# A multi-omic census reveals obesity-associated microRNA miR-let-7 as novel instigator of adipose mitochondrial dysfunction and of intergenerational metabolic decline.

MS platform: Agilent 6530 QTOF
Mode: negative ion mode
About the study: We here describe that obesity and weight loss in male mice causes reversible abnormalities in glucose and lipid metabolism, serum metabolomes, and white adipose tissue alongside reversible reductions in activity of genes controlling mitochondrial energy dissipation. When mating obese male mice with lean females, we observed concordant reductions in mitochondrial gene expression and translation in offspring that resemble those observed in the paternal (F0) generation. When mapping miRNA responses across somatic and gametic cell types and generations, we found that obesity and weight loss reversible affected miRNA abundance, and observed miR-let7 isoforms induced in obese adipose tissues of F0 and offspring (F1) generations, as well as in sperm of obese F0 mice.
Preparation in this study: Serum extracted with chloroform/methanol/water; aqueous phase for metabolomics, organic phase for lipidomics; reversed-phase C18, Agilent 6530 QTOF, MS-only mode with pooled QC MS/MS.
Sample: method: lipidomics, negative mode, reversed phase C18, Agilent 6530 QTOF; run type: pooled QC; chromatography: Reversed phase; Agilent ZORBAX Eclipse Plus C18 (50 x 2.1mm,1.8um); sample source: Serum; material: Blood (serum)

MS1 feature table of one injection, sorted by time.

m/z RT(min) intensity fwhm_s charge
700.528 6.09 2.4e3 8 1
473.399 6.12 2.1e4 14 1
239.059 6.12 2.7e3 3 -
239.093 6.12 2.8e3 4 -
561.453 6.12 2.2e3 6 1
858.621 6.13 4.5e3 8 1
843.658 6.15 5.7e3 15 -
313.079 6.15 2.1e3 7 -
1010.628 6.19 3.4e3 10 1
846.622 6.21 6.0e4 9 1
928.625 6.21 9.4e3 9 1
895.625 6.21 3.1e3 9 -
156.997 6.21 3.1e3 22 -
869.666 6.22 8.4e3 8 -
915.600 6.22 3.2e3 8 1
870.645 6.22 6.9e3 8 -
815.643 6.29 6.5e3 5 1
754.619 6.30 1.4e4 8 1
854.627 6.30 2.4e3 9 1
845.632 6.31 2.0e3 9 -
814.641 6.31 1.1e4 8 -
487.378 6.32 3.7e3 9 1
831.656 6.32 2.3e3 5 -
239.097 6.32 2.2e3 3 -
291.008 6.32 2.1e3 100 -
381.373 6.34 4.1e3 17 -
561.451 6.34 2.8e3 7 1
858.667 6.35 2.0e3 15 -
726.543 6.36 5.3e3 7 1
857.671 6.36 4.0e3 10 -
774.544 6.37 3.0e4 9 1
856.550 6.39 5.6e3 9 1
744.554 6.39 3.0e3 10 -
750.544 6.41 2.5e4 8 1
780.635 6.41 1.5e4 8 1
840.656 6.41 1.2e4 8 1
728.558 6.41 6.3e3 7 1
894.628 6.41 5.2e3 14 1
832.548 6.41 4.2e3 8 1
922.657 6.41 3.5e3 17 1
